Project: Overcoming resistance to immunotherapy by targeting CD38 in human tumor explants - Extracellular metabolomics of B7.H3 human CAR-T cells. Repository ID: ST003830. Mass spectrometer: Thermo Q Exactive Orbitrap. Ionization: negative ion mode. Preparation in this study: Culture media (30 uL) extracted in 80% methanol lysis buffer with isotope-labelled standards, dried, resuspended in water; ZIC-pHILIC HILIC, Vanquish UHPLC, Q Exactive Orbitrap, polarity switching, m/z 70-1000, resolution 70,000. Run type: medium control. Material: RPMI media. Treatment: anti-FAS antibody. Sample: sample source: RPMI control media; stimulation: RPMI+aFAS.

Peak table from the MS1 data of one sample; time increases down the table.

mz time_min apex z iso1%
323.107 5.12 1.1e6 - -
435.063 5.12 7.4e5 1 18
130.051 5.12 5.8e5 - -
666.232 5.14 2.1e5 - -
195.013 5.15 8.1e5 - -
299.041 5.15 2.5e5 - -
82.954 5.17 3.9e5 - -
135.045 5.17 2.6e5 - -
74.025 5.17 2.4e5 - -
91.047 5.17 2.1e5 - -
175.047 5.19 7.0e5 - -
203.112 5.19 3.9e5 - -
135.066 5.19 3.5e5 - -
139.975 5.19 2.5e5 - -
263.040 5.19 2.1e5 - -
91.036 5.21 2.1e6 - -
293.143 5.21 1.4e6 - -
196.028 5.21 8.1e5 - -
226.083 5.21 6.3e5 - -
91.017 5.21 5.5e5 - -
91.035 5.21 4.1e5 - -
404.100 5.21 3.2e5 - -
136.028 5.21 2.2e5 - -
190.077 5.23 1.2e6 - -
134.993 5.23 5.0e5 - -
331.067 5.23 2.6e5 - -
353.049 5.25 1.7e6 1 14
367.082 5.25 5.6e5 - -
133.996 5.25 5.5e5 - -
552.165 5.27 1.1e6 1 30
136.034 5.27 1.0e6 - -
72.993 5.27 8.1e5 - -
210.973 5.27 4.1e5 - -
209.084 5.27 2.8e5 - -
125.024 5.27 2.8e5 - -
157.013 5.29 2.0e6 - -
91.043 5.29 1.5e6 - -
91.050 5.29 3.6e5 - -
133.999 5.29 3.5e5 - -
91.046 5.29 3.4e5 - -
232.119 5.29 2.7e5 - -
294.145 5.29 2.2e5 - -
152.006 5.29 2.1e5 - -
91.044 5.31 8.8e5 - -
132.057 5.31 5.8e5 - -
163.062 5.31 3.8e5 - -
171.067 5.31 3.5e5 - -
140.035 5.31 3.0e5 - -
159.067 5.31 2.9e5 - -
197.005 5.31 2.8e5 - -
450.160 5.31 2.1e5 - -
110.025 5.33 8.2e5 - -
75.009 5.33 8.0e5 - -
293.051 5.33 7.3e5 - -
230.067 5.33 5.2e5 - -
160.061 5.33 4.9e5 - -
91.016 5.33 4.5e5 - -
390.131 5.33 3.3e5 - -
116.959 5.33 2.5e5 - -
217.091 5.33 2.4e5 - -
122.036 5.33 2.2e5 - -
91.045 5.35 2.9e5 - -
172.098 5.35 2.9e5 - -
237.124 5.37 2.4e6 1 17
263.052 5.37 4.5e5 - -
247.063 5.37 3.2e5 - -
507.203 5.37 2.3e5 - -
171.012 5.37 2.2e5 - -
130.081 5.38 2.3e6 - -
216.087 5.38 1.7e6 - -
111.009 5.38 7.3e5 - -
130.079 5.38 7.1e5 - -
137.024 5.38 5.1e5 - -
130.126 5.38 5.0e5 - -
448.163 5.38 5.0e5 - -
288.108 5.38 4.0e5 - -
170.997 5.38 3.7e5 - -
103.999 5.38 3.6e5 - -
289.056 5.38 3.4e5 - -
113.035 5.38 2.9e5 - -
214.108 5.38 2.8e5 - -
337.074 5.38 2.6e5 - -
204.051 5.38 2.5e5 - -
288.951 5.38 2.3e5 - -
142.051 5.40 1.5e6 - -
247.046 5.40 6.9e5 - -
435.134 5.40 3.6e5 - -
183.030 5.40 3.2e5 - -
200.093 5.40 2.6e5 - -
130.047 5.42 7.4e5 - -
169.098 5.42 4.3e5 - -
152.035 5.42 3.9e5 - -
217.035 5.42 3.6e5 - -
230.120 5.42 3.1e5 - -
285.025 5.42 2.4e5 - -
228.051 5.42 2.4e5 - -
257.030 5.44 9.1e5 - -
302.068 5.44 5.9e5 - -
236.033 5.44 3.2e5 - -
185.003 5.44 2.9e5 - -
